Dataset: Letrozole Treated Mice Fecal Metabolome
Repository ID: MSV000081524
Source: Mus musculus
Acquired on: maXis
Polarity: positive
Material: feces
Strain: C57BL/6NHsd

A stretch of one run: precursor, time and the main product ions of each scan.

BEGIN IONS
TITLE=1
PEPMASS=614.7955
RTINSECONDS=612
117.0875 100
175.1307 81
233.1702 76
291.2130 40
337.0985 30
361.2171 35
371.2360 31
389.2472 54
419.2645 40
447.2934 47
477.3001 43
505.3381 43
535.3491 37
593.3839 40
END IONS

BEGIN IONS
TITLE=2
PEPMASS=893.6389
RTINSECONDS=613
117.0864 57
133.0833 35
157.1192 46
159.1361 33
175.1309 60
186.1239 25
197.1100 28
215.1491 24
233.1737 86
291.2163 58
337.1089 26
621.4203 26
890.6620 25
893.6373 100
END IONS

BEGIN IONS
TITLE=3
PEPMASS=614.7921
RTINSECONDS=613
117.0872 100
157.1207 37
175.1315 84
176.1353 24
233.1721 45
251.1862 27
291.2137 25
337.0965 24
389.2512 29
424.2658 23
447.2918 35
477.2960 27
505.3381 46
593.3841 23
END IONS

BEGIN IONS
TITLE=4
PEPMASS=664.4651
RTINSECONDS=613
99.0762 28
117.0866 100
157.1183 60
175.1292 90
177.1079 24
186.1228 29
233.1710 48
291.2112 18
369.2473 23
375.2306 18
419.2657 18
441.2924 22
453.2967 18
623.3928 19
END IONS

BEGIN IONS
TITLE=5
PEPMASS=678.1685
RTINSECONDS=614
117.0871 4
175.1305 4
233.1708 4
337.1029 45
338.1054 7
365.1340 100
366.1369 21
END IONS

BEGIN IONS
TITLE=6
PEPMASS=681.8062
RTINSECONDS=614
117.0865 4
157.1193 4
175.1299 4
337.1027 46
338.1058 11
365.1342 100
366.1371 27
367.1400 4
END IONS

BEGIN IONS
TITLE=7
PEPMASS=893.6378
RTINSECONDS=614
115.0721 38
117.0887 90
175.1295 100
186.1214 34
215.1599 45
233.1719 80
237.1567 27
273.1904 28
337.0999 46
407.2951 26
447.2874 27
581.4893 33
891.6469 26
893.6309 77
END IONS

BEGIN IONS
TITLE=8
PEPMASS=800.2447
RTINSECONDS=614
115.0708 56
117.0858 20
157.1203 50
175.1288 100
215.1566 23
233.1744 65
273.1835 31
291.2113 24
331.2179 21
370.2457 22
505.3310 29
563.3749 32
621.4143 20
796.5455 21
END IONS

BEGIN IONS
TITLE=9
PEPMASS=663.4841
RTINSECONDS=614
115.0713 43
117.0859 70
133.0828 22
157.1195 46
173.1160 29
175.1287 100
186.1200 29
233.1735 84
234.1745 21
291.2126 43
337.1042 24
389.2829 21
393.2059 23
651.4257 22
END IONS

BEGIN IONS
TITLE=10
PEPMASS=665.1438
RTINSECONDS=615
115.0724 48
117.0860 73
133.0821 21
157.1212 52
175.1292 100
233.1719 47
291.2142 36
337.1042 28
349.2639 17
365.1328 19
419.2600 17
447.2859 21
535.3447 18
623.4094 16
END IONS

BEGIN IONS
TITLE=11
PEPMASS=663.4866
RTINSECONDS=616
99.0762 23
115.0705 44
117.0875 90
133.0810 30
157.1168 59
175.1301 100
177.1069 19
191.1276 19
215.1589 23
233.1725 91
291.2153 20
410.2445 20
447.2976 22
621.4147 22
END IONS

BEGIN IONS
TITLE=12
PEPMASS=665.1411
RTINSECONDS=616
99.0747 18
115.0707 18
117.0872 72
133.0808 34
157.1170 35
175.1296 100
233.1712 64
291.2150 20
389.2459 17
391.2296 15
447.2916 19
563.3766 17
593.3944 15
621.4188 14
END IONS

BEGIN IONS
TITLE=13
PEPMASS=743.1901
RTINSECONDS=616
99.0770 32
115.0709 30
117.0860 80
133.0820 20
157.1193 46
175.1301 100
177.1096 24
186.1193 24
215.1599 24
233.1710 86
407.2900 18
465.3406 22
496.3224 20
711.4448 20
END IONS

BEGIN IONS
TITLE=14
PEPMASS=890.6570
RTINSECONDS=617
101.0915 30
115.0710 29
117.0871 45
157.1206 90
159.1326 30
175.1291 100
215.1412 41
233.1725 87
237.1529 35
244.1608 43
291.2145 50
337.0997 37
367.2652 29
890.6685 37
END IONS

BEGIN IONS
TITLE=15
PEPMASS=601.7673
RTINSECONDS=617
117.0872 100
175.1281 55
186.1182 41
226.9491 39
233.1701 42
291.2124 44
337.1046 39
375.2355 46
389.2468 56
433.2766 56
447.2913 68
491.3149 40
505.3256 73
563.3721 48
END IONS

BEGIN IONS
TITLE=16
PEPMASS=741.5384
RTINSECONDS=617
115.0706 28
117.0859 100
157.1200 53
159.1304 13
175.1300 69
177.1126 28
215.1591 14
233.1717 62
234.1725 13
235.1575 12
291.2154 24
337.1048 15
349.2615 14
507.3307 16
END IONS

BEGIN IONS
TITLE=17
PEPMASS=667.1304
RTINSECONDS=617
115.0718 30
117.0866 62
157.1184 51
175.1304 100
176.1334 29
186.1199 43
233.1699 62
291.2138 29
353.0808 27
391.2265 37
405.2415 27
447.2867 27
491.3160 26
505.3338 30
END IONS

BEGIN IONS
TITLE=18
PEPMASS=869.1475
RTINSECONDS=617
117.0871 41
157.1199 55
175.1285 100
215.1398 33
233.1733 66
273.1850 36
291.2131 33
349.2553 31
447.3006 31
505.3335 26
563.3726 27
621.4114 48
866.6596 27
869.1432 26
END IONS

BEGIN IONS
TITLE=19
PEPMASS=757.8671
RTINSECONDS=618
87.0394 14
99.0762 16
115.0723 41
117.0871 87
133.0817 18
157.1181 37
175.1299 100
233.1728 72
283.1742 13
291.2167 42
337.1044 33
445.2354 29
447.2921 13
505.3292 12
END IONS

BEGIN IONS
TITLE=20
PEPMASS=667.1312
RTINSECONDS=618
99.0752 17
117.0873 100
157.1177 32
175.1298 69
186.1229 32
233.1700 49
291.2154 28
337.1049 19
389.2474 33
447.2957 32
449.2677 20
505.3313 22
621.4100 27
623.3969 34
END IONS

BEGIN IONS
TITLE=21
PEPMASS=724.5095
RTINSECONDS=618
115.0702 36
117.0868 100
157.1177 47
175.1285 85
233.1730 78
244.1605 27
291.2123 31
349.2531 28
389.2515 24
447.2912 39
505.3403 23
563.3788 33
621.4183 36
679.4541 23
END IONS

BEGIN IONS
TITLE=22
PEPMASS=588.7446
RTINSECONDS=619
115.0715 35
117.0880 44
166.1214 26
175.1291 79
233.1735 32
251.1870 24
292.2178 32
337.1035 26
389.2489 100
409.2681 40
447.2969 73
505.3293 50
506.3357 24
563.3762 87
END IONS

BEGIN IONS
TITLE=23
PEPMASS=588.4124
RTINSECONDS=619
175.1291 80
186.1182 42
226.9499 61
233.1702 48
313.1878 33
337.0993 46
342.2199 37
389.2450 100
409.2619 44
447.2881 89
448.2909 35
467.3008 39
505.3219 43
563.3746 94
END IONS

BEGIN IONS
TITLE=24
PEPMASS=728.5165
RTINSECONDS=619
99.0759 31
115.0705 24
117.0869 100
157.1172 72
175.1293 88
214.1391 19
233.1716 78
255.1554 18
291.2139 32
604.4153 19
725.4816 33
725.8344 46
726.1606 20
726.4913 19
END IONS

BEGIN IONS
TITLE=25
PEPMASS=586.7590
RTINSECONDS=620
117.0866 19
157.1181 17
175.1273 52
186.1203 28
233.1691 20
244.1653 17
255.1532 22
291.2220 26
389.2484 54
447.2916 100
505.3320 57
563.3645 43
564.3754 27
583.4615 22
END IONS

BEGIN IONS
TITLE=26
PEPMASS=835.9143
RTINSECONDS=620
115.0709 42
117.0898 60
157.1181 89
175.1292 100
176.1360 23
177.1131 17
215.1610 38
233.1729 63
273.1886 21
291.2129 48
349.2534 17
563.3842 18
763.5747 17
832.2399 17
END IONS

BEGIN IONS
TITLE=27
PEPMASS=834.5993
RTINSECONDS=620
115.0730 52
117.0873 47
157.1189 56
158.1242 15
175.1297 100
205.1419 14
215.1692 14
233.1730 24
291.2123 18
349.2551 19
435.2699 15
621.4200 17
763.5713 13
795.5389 19
END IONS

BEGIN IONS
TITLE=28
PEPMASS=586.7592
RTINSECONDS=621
117.0868 40
157.1168 36
175.1278 85
186.1187 43
215.1418 30
233.1711 64
331.2023 35
337.1101 30
389.2490 71
409.2632 40
447.2905 100
505.3338 59
563.3770 77
583.4715 31
END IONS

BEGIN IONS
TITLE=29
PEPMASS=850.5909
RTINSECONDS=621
99.0734 21
115.0714 13
117.0871 35
133.0807 20
157.1191 55
175.1298 100
215.1411 13
233.1718 29
234.1730 21
291.2145 22
328.7499 14
337.1072 14
447.2885 13
848.9424 15
END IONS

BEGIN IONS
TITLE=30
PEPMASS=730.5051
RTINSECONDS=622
99.0737 29
108.0816 26
115.0703 25
117.0868 81
157.1203 48
175.1299 100
215.1586 23
233.1718 70
263.1843 23
291.2161 32
389.2510 23
433.2757 24
439.2726 23
621.4097 21
END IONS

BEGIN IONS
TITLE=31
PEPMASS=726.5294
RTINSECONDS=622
99.0779 37
115.0704 51
117.0870 94
133.0835 38
157.1189 66
159.1378 41
175.1304 95
215.1619 27
233.1738 100
249.1689 25
291.2110 55
337.0998 33
621.4199 28
679.4583 31
END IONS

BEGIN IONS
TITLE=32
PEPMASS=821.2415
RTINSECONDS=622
115.0687 21
117.0855 100
133.0807 23
157.1190 38
159.1336 23
175.1282 99
233.1707 75
283.1723 24
291.2099 36
292.2184 25
337.1082 20
656.6282 33
657.6169 32
679.4410 19
END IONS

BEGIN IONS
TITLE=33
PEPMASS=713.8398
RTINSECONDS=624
87.0409 12
115.0729 19
117.0872 73
133.0835 12
157.1186 18
175.1288 100
233.1715 34
349.2616 15
395.2563 11
447.2828 13
565.3594 11
623.3939 12
682.4423 11
695.4466 16
END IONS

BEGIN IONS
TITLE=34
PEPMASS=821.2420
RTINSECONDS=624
87.0394 22
99.0771 44
115.0700 45
117.0845 51
133.0832 19
157.1194 46
159.1338 18
175.1268 94
176.1304 26
233.1723 100
291.2159 47
656.6238 31
819.5999 22
821.2487 40
END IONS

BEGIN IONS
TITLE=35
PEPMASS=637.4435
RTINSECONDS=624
117.0865 100
157.1159 26
175.1299 69
205.1424 35
226.9483 23
233.1698 80
291.2126 32
313.1958 23
419.2592 30
447.2878 59
505.3293 35
535.3464 29
563.3751 41
593.3829 50
END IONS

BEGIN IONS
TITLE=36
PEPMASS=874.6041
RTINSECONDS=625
157.1170 37
175.1274 46
186.1213 56
233.1731 49
244.1626 43
273.1865 34
389.2487 32
447.2910 37
505.3317 41
871.1243 86
871.6312 81
872.1298 74
872.6270 39
874.6041 100
END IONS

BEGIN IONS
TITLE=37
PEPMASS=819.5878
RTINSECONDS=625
99.0732 24
115.0691 26
117.0877 95
133.0817 21
157.1184 76
175.1285 97
177.1077 34
206.1367 29
215.1627 27
233.1717 100
239.1478 21
656.6129 41
657.6183 23
763.5696 21
END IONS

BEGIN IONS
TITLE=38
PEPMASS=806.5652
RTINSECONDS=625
99.0748 28
115.0702 55
117.0868 65
118.0896 22
157.1186 65
175.1297 100
176.1305 24
177.1062 22
205.1361 22
215.1386 28
233.1716 83
291.2082 25
349.2558 26
806.5689 28
END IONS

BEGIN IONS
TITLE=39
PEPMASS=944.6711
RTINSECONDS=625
117.0868 42
157.1177 19
175.1282 30
186.1221 17
233.1710 16
273.1827 14
291.2153 19
302.2051 13
349.2540 21
389.2674 14
941.7004 22
942.1906 37
942.6996 22
944.6750 100
END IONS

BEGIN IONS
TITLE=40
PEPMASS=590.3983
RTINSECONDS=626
115.0694 14
117.0861 16
175.1282 31
186.1216 14
215.1642 13
331.2067 21
389.2483 39
438.2932 17
447.2908 33
505.3316 37
563.3792 37
587.5484 41
588.5590 14
590.3965 100
END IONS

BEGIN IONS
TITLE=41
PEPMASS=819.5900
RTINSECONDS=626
99.0764 25
115.0709 20
117.0863 73
133.0833 24
157.1177 37
175.1290 100
176.1318 14
215.1588 16
233.1728 70
291.2123 28
621.4073 14
638.6046 13
657.6143 14
762.5560 13
END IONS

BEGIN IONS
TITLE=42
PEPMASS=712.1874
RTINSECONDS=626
115.0712 45
117.0875 99
133.0830 37
157.1213 39
159.1328 20
175.1302 100
177.1082 30
233.1729 89
291.2155 27
292.2125 19
365.1359 40
365.2560 19
366.1419 30
367.1442 19
END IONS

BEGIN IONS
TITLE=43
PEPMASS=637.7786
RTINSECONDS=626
115.0722 44
117.0888 60
157.1199 47
175.1305 62
233.1711 100
291.2175 35
361.2164 38
389.2477 51
419.2607 50
447.2925 56
477.3024 48
505.3376 31
563.3683 27
621.4155 32
END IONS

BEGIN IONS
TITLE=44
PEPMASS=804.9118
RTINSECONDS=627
99.0761 39
115.0720 31
117.0872 87
133.0824 25
157.1185 41
175.1311 100
176.1327 31
215.1593 25
233.1733 92
291.2151 33
349.2556 28
407.2990 27
435.3051 26
447.2910 24
END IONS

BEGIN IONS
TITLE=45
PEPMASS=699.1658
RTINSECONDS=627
89.0544 19
115.0704 26
117.0866 67
133.0809 36
157.1196 27
175.1299 100
233.1730 52
234.1751 15
263.1899 15
291.2141 29
447.3015 14
593.3893 24
609.3797 18
651.4341 19
END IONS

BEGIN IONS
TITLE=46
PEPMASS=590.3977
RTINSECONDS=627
117.0879 18
157.1196 17
273.1833 17
331.2093 19
342.2197 14
389.2504 39
390.2556 13
447.2950 37
505.3363 28
563.3754 31
564.3763 18
587.5474 68
588.5522 49
590.4003 100
END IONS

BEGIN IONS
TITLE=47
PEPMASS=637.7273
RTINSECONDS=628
115.0624 25
117.0776 68
157.1069 35
175.1153 100
233.1542 85
291.1900 28
313.1710 24
389.2169 26
419.2268 47
447.2544 50
477.2684 54
505.2937 42
535.2991 24
593.3390 31
END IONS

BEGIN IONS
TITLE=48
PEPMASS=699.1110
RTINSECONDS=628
99.0690 39
115.0596 20
117.0761 54
133.0703 27
157.1041 33
172.0897 13
175.1162 93
177.0999 14
187.0931 14
233.1535 100
291.1905 35
349.2356 18
637.3633 17
695.3988 13
END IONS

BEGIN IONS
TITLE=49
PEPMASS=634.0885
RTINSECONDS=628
115.0610 23
117.0773 92
157.1056 49
172.0903 22
175.1145 100
233.1524 67
291.1923 49
361.1935 24
389.2210 28
419.2299 32
505.2944 37
563.3320 40
593.3376 36
621.3644 33
END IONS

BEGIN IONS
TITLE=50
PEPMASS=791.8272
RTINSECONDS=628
99.0674 16
115.0619 30
117.0774 42
133.0761 16
157.1059 57
159.1181 12
175.1148 100
177.0956 14
215.1209 13
233.1566 52
291.1902 13
789.5085 15
790.1545 12
791.8312 15
END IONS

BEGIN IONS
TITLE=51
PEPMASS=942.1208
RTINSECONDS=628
117.0783 44
157.1057 39
159.1226 28
175.1153 61
201.1111 25
233.1557 100
263.1603 23
291.1868 48
349.2313 55
407.2671 24
651.3824 29
709.4233 26
939.0687 22
942.1174 71
END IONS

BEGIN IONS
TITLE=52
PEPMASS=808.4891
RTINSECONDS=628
87.0326 22
99.0679 30
115.0582 27
117.0763 65
133.0696 20
157.1078 54
159.1207 18
173.0999 17
175.1152 100
226.9305 21
233.1538 63
337.0794 19
806.1677 27
806.5034 23
END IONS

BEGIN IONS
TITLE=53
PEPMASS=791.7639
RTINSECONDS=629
115.0538 39
117.0674 100
133.0617 23
157.0928 61
159.1076 28
175.1030 72
215.1250 20
233.1371 39
235.1207 17
291.1715 41
349.2011 18
381.1840 15
505.2584 13
789.4240 29
END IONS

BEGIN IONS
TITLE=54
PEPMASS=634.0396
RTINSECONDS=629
115.0526 28
117.0678 84
157.0942 69
175.1003 98
233.1340 100
291.1657 44
337.0453 31
361.1639 25
419.1943 25
447.2241 44
477.2282 34
505.2527 45
563.2891 25
621.3201 32
END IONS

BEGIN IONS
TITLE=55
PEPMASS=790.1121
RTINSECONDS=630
87.0256 19
115.0549 15
117.0686 83
133.0625 14
147.0775 12
157.0943 61
175.1017 100
176.1070 12
177.0790 25
233.1362 75
234.1391 13
291.1653 13
609.2850 14
621.3246 14
END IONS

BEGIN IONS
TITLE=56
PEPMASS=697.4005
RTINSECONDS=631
99.0585 19
115.0537 28
117.0672 85
157.0937 39
175.1008 100
177.0799 18
194.0872 18
215.1086 18
215.1267 32
233.1339 68
291.1651 51
447.2142 21
565.2817 17
695.3459 17
END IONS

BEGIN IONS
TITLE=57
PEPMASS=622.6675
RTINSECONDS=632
99.0587 38
115.0532 32
117.0675 81
175.1029 100
233.1346 73
375.1719 53
389.1882 52
447.2242 49
448.2191 36
491.2396 38
505.2485 38
506.2574 34
563.2852 42
607.2985 37
END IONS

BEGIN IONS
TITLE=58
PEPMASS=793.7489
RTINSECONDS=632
87.0270 18
97.0470 17
115.0501 27
117.0689 100
133.0627 18
157.0934 81
175.1017 82
233.1324 43
291.1685 34
350.1993 17
506.2544 18
563.2900 18
593.2809 16
765.4175 17
END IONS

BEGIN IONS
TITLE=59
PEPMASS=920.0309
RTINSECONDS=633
115.0528 38
117.0661 44
157.0912 36
175.1023 100
215.1240 33
233.1346 99
273.1563 29
291.1720 22
302.1505 29
349.2005 21
563.2860 23
607.3138 20
679.3552 22
920.0339 77
END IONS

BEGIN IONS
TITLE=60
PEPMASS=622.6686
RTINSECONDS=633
115.0511 43
117.0695 49
157.0902 32
175.1019 100
186.0935 42
233.1358 94
375.1700 33
389.1873 44
433.2144 57
447.2199 55
505.2505 42
549.2669 42
563.2874 54
607.3041 39
END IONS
